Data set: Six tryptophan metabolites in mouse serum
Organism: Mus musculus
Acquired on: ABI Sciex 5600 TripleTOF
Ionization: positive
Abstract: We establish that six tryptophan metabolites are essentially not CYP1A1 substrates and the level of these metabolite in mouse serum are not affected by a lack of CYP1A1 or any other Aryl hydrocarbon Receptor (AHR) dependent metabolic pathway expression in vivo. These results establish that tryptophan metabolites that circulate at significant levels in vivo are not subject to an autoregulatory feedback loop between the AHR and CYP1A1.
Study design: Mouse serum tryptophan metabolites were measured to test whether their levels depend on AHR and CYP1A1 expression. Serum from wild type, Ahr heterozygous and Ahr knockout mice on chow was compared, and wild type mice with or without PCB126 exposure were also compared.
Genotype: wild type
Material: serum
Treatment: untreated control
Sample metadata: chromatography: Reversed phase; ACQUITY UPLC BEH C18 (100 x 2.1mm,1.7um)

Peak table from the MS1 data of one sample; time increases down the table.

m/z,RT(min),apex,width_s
916.5275,14.18,1.9e3,17
279.2324,14.18,1.2e3,19
863.5198,14.22,1.7e3,29
638.4040,14.22,1.7e3,12
903.5497,14.30,2.1e3,14
960.5449,14.49,1.4e3,24
104.1063,14.53,1.3e3,17
849.5748,14.57,1.8e3,31
893.5284,14.57,1.0e3,26
884.5314,14.61,2.1e3,17
449.2936,14.65,1.2e3,14
409.2825,14.69,1.6e3,17
624.3906,14.69,1.1e3,26
886.5434,14.73,1.5e3,31
690.4309,14.77,1.4e3,19
890.5326,14.77,1.4e3,12
503.3347,14.77,1.4e3,10
864.5553,14.77,1.3e3,10
426.3061,14.77,1.2e3,17
888.5568,14.77,1.1e3,14
98.9612,14.77,9.2e2,45
60.0443,14.77,5.9e2,48
465.2846,14.81,1.4e3,7
877.5576,14.81,1.2e3,19
399.2535,14.81,8.7e2,12
108.0808,14.81,5.0e2,45
566.4209,14.85,2.0e3,12
775.5708,14.85,1.1e3,31
901.5307,14.85,7.8e2,33
662.4424,14.89,1.8e3,10
916.5180,14.89,7.8e2,19
684.4189,14.89,7.6e2,24
638.4042,14.89,7.1e2,31
479.3358,14.89,6.6e2,31
592.4732,14.89,6.4e2,17
632.3955,14.89,6.2e2,17
594.4383,14.89,5.7e2,14
305.2479,14.89,4.4e2,12
924.5215,14.93,1.3e3,83
862.5477,14.93,6.9e2,12
417.2475,14.93,5.3e2,33
528.3777,14.93,4.9e2,14
301.1639,14.93,4.5e2,40
464.3155,15.01,2.1e3,17
620.3890,15.01,1.7e3,14
636.4258,15.01,1.2e3,14
714.5077,15.01,6.9e2,19
241.1060,15.01,3.5e2,19
538.3211,15.05,2.1e3,12
304.1548,15.05,1.9e3,7
275.1581,15.05,1.3e3,12
305.1566,15.05,8.6e2,19
213.1104,15.05,8.0e2,40
739.5435,15.05,7.3e2,45
350.2784,15.05,6.5e2,19
480.3363,15.05,5.5e2,19
432.2816,15.05,5.2e2,29
574.9001,15.05,4.1e2,14
764.5243,15.09,1.5e3,14
419.7491,15.09,1.3e3,21
877.5328,15.09,1.2e3,14
312.3290,15.09,1.1e3,21
906.5241,15.09,1.1e3,24
789.5403,15.09,1.0e3,21
600.3277,15.09,1.0e3,21
892.5334,15.09,9.8e2,33
811.5361,15.09,9.3e2,21
420.7500,15.09,9.1e2,26
442.3397,15.09,8.6e2,24
644.3937,15.09,8.3e2,7
776.5841,15.09,8.2e2,17
431.2622,15.09,7.8e2,38
712.4224,15.09,7.8e2,14
706.4654,15.09,7.0e2,31
896.5621,15.09,6.9e2,17
329.1962,15.09,6.5e2,36
419.2462,15.09,6.4e2,26
994.5541,15.09,4.7e2,24
186.2226,15.09,4.5e2,29
848.5687,15.13,1.9e3,17
446.3735,15.13,1.7e3,48
910.5442,15.13,1.5e3,12
858.5055,15.13,1.0e3,17
380.2566,15.13,7.1e2,36
745.4499,15.13,6.8e2,19
898.5135,15.13,6.2e2,24
414.7591,15.13,5.7e2,12
329.1594,15.13,5.0e2,19
572.4175,15.13,4.9e2,14
327.2510,15.17,1.0e3,10
898.5910,15.17,7.8e2,17
889.5637,15.17,6.7e2,21
866.5225,15.17,6.0e2,36
418.7465,15.17,4.8e2,19
387.2404,15.17,4.6e2,31
722.5076,15.21,7.0e2,12
423.2605,15.21,4.8e2,21
356.2959,15.25,1.7e3,36
209.1903,15.25,1.2e3,12
337.1703,15.25,7.2e2,24
331.2196,15.29,1.3e3,17
546.4011,15.29,1.2e3,10
377.2694,15.29,1.2e3,14
399.2542,15.29,1.1e3,12
634.4548,15.29,9.6e2,10
916.5293,15.29,5.6e2,14
418.2529,15.29,3.3e2,21
502.3752,15.33,9.9e2,10
414.3220,15.33,7.2e2,19
182.9623,15.33,6.7e2,67
595.3832,15.33,6.3e2,14
424.2505,15.33,4.1e2,19
666.4361,15.37,1.5e3,10
458.3492,15.37,1.2e3,14
821.5475,15.37,9.9e2,19
827.5374,15.37,9.6e2,14
688.4181,15.37,8.6e2,24
507.3300,15.37,8.4e2,19
906.5716,15.37,3.6e2,12
347.2612,15.40,1.5e3,19
370.2972,15.40,1.3e3,17
427.3248,15.40,1.0e3,14
367.3386,15.40,9.8e2,24
962.5646,15.40,9.1e2,33
250.1788,15.40,7.1e2,62
751.5740,15.44,2.1e3,29
674.4411,15.44,1.9e3,19
324.2914,15.44,1.8e3,24
411.2652,15.44,1.7e3,45
684.4277,15.44,1.5e3,7
281.2480,15.44,1.4e3,26
228.1976,15.44,1.1e3,26
663.4469,15.44,1.1e3,19
609.3966,15.44,9.0e2,55
736.4425,15.44,8.8e2,31
382.2753,15.44,7.7e2,14
762.5419,15.44,7.6e2,29
890.5154,15.48,2.1e3,24
784.4800,15.48,2.0e3,24
679.4396,15.48,1.9e3,29
321.2430,15.48,1.9e3,21
327.2295,15.48,1.8e3,12
871.5480,15.48,1.7e3,14
354.1880,15.48,1.7e3,24
321.2103,15.48,1.7e3,21
738.4336,15.48,1.7e3,26
867.5865,15.48,1.6e3,21
717.4579,15.48,1.5e3,17
825.5789,15.48,1.4e3,21
565.5197,15.48,1.4e3,14
185.1540,15.48,1.2e3,17
643.4222,15.48,1.2e3,14
329.7736,15.48,1.1e3,24
401.7679,15.48,1.1e3,17
842.5208,15.48,1.1e3,12
325.2962,15.48,1.1e3,10
279.2331,15.48,9.8e2,24
273.1687,15.48,9.7e2,86
241.2169,15.48,9.1e2,17
409.2859,15.48,7.4e2,31
285.1310,15.48,6.7e2,38
906.5115,15.48,5.7e2,36
547.5114,15.52,2.1e3,14
227.2011,15.52,2.1e3,19
862.5548,15.52,2.0e3,24
199.1700,15.52,1.7e3,17
181.1588,15.52,1.7e3,10
738.5467,15.52,1.6e3,21
378.2094,15.52,1.5e3,19
213.1857,15.52,1.5e3,19
460.2411,15.52,1.4e3,19
619.4374,15.52,1.2e3,19
775.5646,15.52,1.1e3,36
850.5863,15.52,1.0e3,38
342.1804,15.52,8.0e2,17
299.2593,15.52,7.3e2,29
873.5502,15.56,2.1e3,29
731.5970,15.56,1.6e3,12
700.4222,15.56,1.6e3,17
171.1378,15.56,1.4e3,14
752.5765,15.56,1.4e3,19
925.5343,15.56,1.4e3,21
658.4084,15.56,1.2e3,24
840.5529,15.56,9.7e2,21
215.1260,15.56,7.1e2,55
743.5426,15.56,6.6e2,24
651.4512,15.56,5.8e2,24
362.2381,15.60,2.0e3,17
401.2915,15.60,2.0e3,19
818.5847,15.60,1.8e3,26
686.4072,15.60,1.6e3,29
662.4389,15.60,1.6e3,19
526.2963,15.60,1.5e3,24
847.5542,15.60,1.4e3,33
453.3099,15.60,1.2e3,19
892.5313,15.60,1.2e3,12
905.5708,15.60,1.1e3,14
337.1789,15.60,1.1e3,21
299.2959,15.60,1.1e3,24
886.5442,15.64,1.9e3,21
816.5809,15.64,1.6e3,31
508.3789,15.64,1.5e3,19
836.5490,15.64,1.3e3,21
810.5339,15.64,1.3e3,48
622.4135,15.68,2.1e3,17
901.5561,15.68,1.8e3,29
800.5785,15.68,9.9e2,29
544.3391,15.68,8.2e2,12
728.5690,15.72,1.4e3,17
652.4261,15.72,1.4e3,12
809.5740,15.72,7.8e2,59
384.2940,15.72,7.2e2,12
732.4529,15.72,6.8e2,12
427.2474,15.72,5.9e2,12
462.2567,15.72,5.8e2,10
818.5760,15.76,1.6e3,69
402.7721,15.76,1.4e3,12
762.5513,15.76,1.2e3,17
402.2670,15.76,1.1e3,10
780.0788,15.76,1.1e3,10
726.4348,15.76,8.8e2,12
389.2546,15.76,7.9e2,12
373.2228,15.76,6.6e2,14
359.2055,15.76,5.4e2,10
397.3847,15.80,2.1e3,26
424.3647,15.80,2.0e3,14
468.3915,15.80,2.0e3,12
385.2943,15.80,1.8e3,12
854.5515,15.80,1.5e3,12
473.3481,15.80,1.3e3,12
771.5412,15.80,1.1e3,24
512.4176,15.80,9.7e2,10
331.2106,15.80,5.5e2,10
403.2797,15.84,1.3e3,26
380.3399,15.84,1.2e3,31
595.3759,15.84,9.9e2,12
398.3901,15.84,9.5e2,19
419.7501,15.84,8.9e2,14
420.7501,15.84,5.0e2,12
289.6506,15.92,2.0e3,12
626.3016,15.92,1.9e3,12
310.3111,15.92,1.8e3,24
635.9535,15.92,1.2e3,10
314.0305,15.92,1.1e3,10
619.2947,15.96,1.8e3,19
681.4337,16.00,2.1e3,21
124.0866,16.00,1.5e3,55
608.3250,16.00,1.3e3,33
311.3147,16.00,1.2e3,12
683.4316,16.00,9.5e2,24
810.5270,16.00,9.3e2,19
345.3362,16.04,1.1e3,21
430.3784,16.08,2.1e3,10
769.5579,16.08,1.5e3,97
730.5450,16.12,1.9e3,17
799.5692,16.12,1.6e3,48
815.5469,16.12,1.4e3,14
701.3447,16.12,1.2e3,31
337.1685,16.12,1.0e3,21
723.0544,16.12,9.8e2,29
754.0583,16.12,9.5e2,19
811.0288,16.12,8.7e2,14
392.2300,16.12,8.7e2,55
775.5644,16.12,8.2e2,17
511.3501,16.12,7.8e2,31
878.5490,16.16,2.1e3,14
385.2941,16.16,2.1e3,10
823.5615,16.16,1.8e3,90
771.0353,16.16,1.6e3,24
762.0525,16.16,1.1e3,17
805.0513,16.16,9.2e2,19
962.5618,16.16,8.6e2,21
844.5330,16.20,1.6e3,17
341.3540,16.20,1.4e3,12
732.0378,16.20,1.1e3,24
765.0593,16.20,1.1e3,14
381.2521,16.20,1.1e3,36
826.4898,16.20,8.8e2,12
786.5856,16.20,8.6e2,26
701.5601,16.20,6.2e2,38
652.4226,16.20,5.6e2,17
634.4135,16.24,8.9e2,31
912.5469,16.24,6.0e2,24
717.5593,16.24,5.7e2,38
309.2273,16.24,5.4e2,40
399.7662,16.28,1.3e3,52
890.5209,16.28,1.2e3,31
766.5493,16.28,9.2e2,24
783.5156,16.28,7.5e2,26
655.4399,16.28,6.0e2,21
775.5442,16.28,5.9e2,24
465.3458,16.28,4.7e2,10
770.0305,16.28,4.3e2,38
395.3680,16.28,4.2e2,36
402.7705,16.32,1.4e3,38
352.3210,16.32,1.0e3,10
850.5813,16.32,9.5e2,36
379.2537,16.32,9.3e2,21
492.4193,16.32,8.7e2,14
608.3962,16.32,7.0e2,21
910.5397,16.32,6.9e2,21
381.7526,16.32,5.6e2,19
889.5352,16.32,5.0e2,19
763.5499,16.32,4.4e2,14
930.5710,16.32,4.3e2,14
773.0302,16.32,4.1e2,14
872.5543,16.36,1.7e3,62
419.7509,16.36,1.4e3,48
892.5368,16.36,1.2e3,26
890.5682,16.36,9.6e2,12
770.5509,16.36,9.1e2,19
722.5529,16.36,9.0e2,17
380.7543,16.36,8.8e2,52
372.2694,16.36,7.2e2,29
339.1648,16.36,6.7e2,19
730.4699,16.36,6.5e2,50
904.4883,16.36,5.7e2,29
623.4155,16.36,5.0e2,17
401.3410,16.36,4.9e2,19
467.3232,16.36,4.1e2,14
720.5750,16.39,2.2e3,38
184.0736,16.39,1.7e3,33
754.5443,16.39,1.2e3,33
351.2845,16.39,8.8e2,31
787.5265,16.39,7.7e2,19
568.3458,16.39,7.1e2,26
739.5382,16.39,5.1e2,17
820.5411,16.43,1.6e3,81
705.4585,16.43,1.1e3,24
860.5377,16.43,6.9e2,24
414.7596,16.43,5.3e2,24
872.5433,16.47,1.4e3,14
317.1791,16.47,1.2e3,10
634.4832,16.47,1.1e3,21
742.5411,16.47,1.0e3,31
811.5395,16.47,8.8e2,14
762.0422,16.47,7.5e2,24
726.4330,16.47,7.1e2,31
763.5160,16.47,7.0e2,17
807.5211,16.47,5.9e2,19
928.5590,16.47,4.6e2,24
419.2523,16.47,4.1e2,19
236.1657,16.47,3.6e2,43
580.4362,16.51,1.8e3,14
862.5156,16.51,1.6e3,33
775.5712,16.51,1.2e3,29
777.5287,16.51,1.1e3,10
403.2751,16.51,1.0e3,26
518.3251,16.51,9.3e2,17
810.5366,16.51,8.6e2,33
833.5882,16.51,8.2e2,26
817.5853,16.51,7.6e2,19
670.4084,16.51,7.4e2,17
934.5272,16.51,6.2e2,12
688.4611,16.51,5.7e2,21
857.5939,16.51,5.6e2,43
511.3575,16.51,5.1e2,14
359.2053,16.51,4.7e2,62
721.5791,16.51,4.6e2,14
398.2576,16.51,4.3e2,19
447.2939,16.51,4.2e2,21
847.5541,16.55,1.4e3,24
648.4293,16.55,9.3e2,19
797.5562,16.55,7.5e2,17
438.3813,16.55,6.3e2,14
874.4748,16.55,5.1e2,26
396.2625,16.55,3.0e2,19
793.5648,16.59,1.4e3,31
542.3240,16.59,1.2e3,33
521.3435,16.59,1.0e3,43
421.2435,16.59,5.7e2,38
855.5627,16.59,3.6e2,17
776.5712,16.63,5.4e2,14
786.5173,16.63,5.3e2,14
312.3271,16.67,1.2e3,26
881.5685,16.67,5.4e2,19
740.5252,16.71,1.2e3,81
766.5665,16.71,7.8e2,19
197.1191,16.75,2.0e3,10
423.2608,16.75,1.1e3,24
445.2564,16.75,7.3e2,10
846.6036,16.75,5.9e2,69
418.2493,16.75,4.3e2,45
427.3229,16.75,4.3e2,26
762.5057,16.75,3.8e2,12
413.2706,16.75,3.4e2,19
381.3530,16.79,1.7e3,67
281.2475,16.79,9.1e2,17
367.2715,16.79,8.7e2,14
598.3869,16.79,8.6e2,14
577.4054,16.79,7.9e2,12
819.5768,16.79,7.8e2,36
351.2449,16.79,6.3e2,24
388.2533,16.79,5.7e2,17
337.2231,16.79,5.6e2,21
729.5894,16.79,5.4e2,31
249.1845,16.79,5.3e2,17
467.3231,16.79,4.8e2,14
839.5551,16.79,4.7e2,17
409.2431,16.79,4.2e2,29
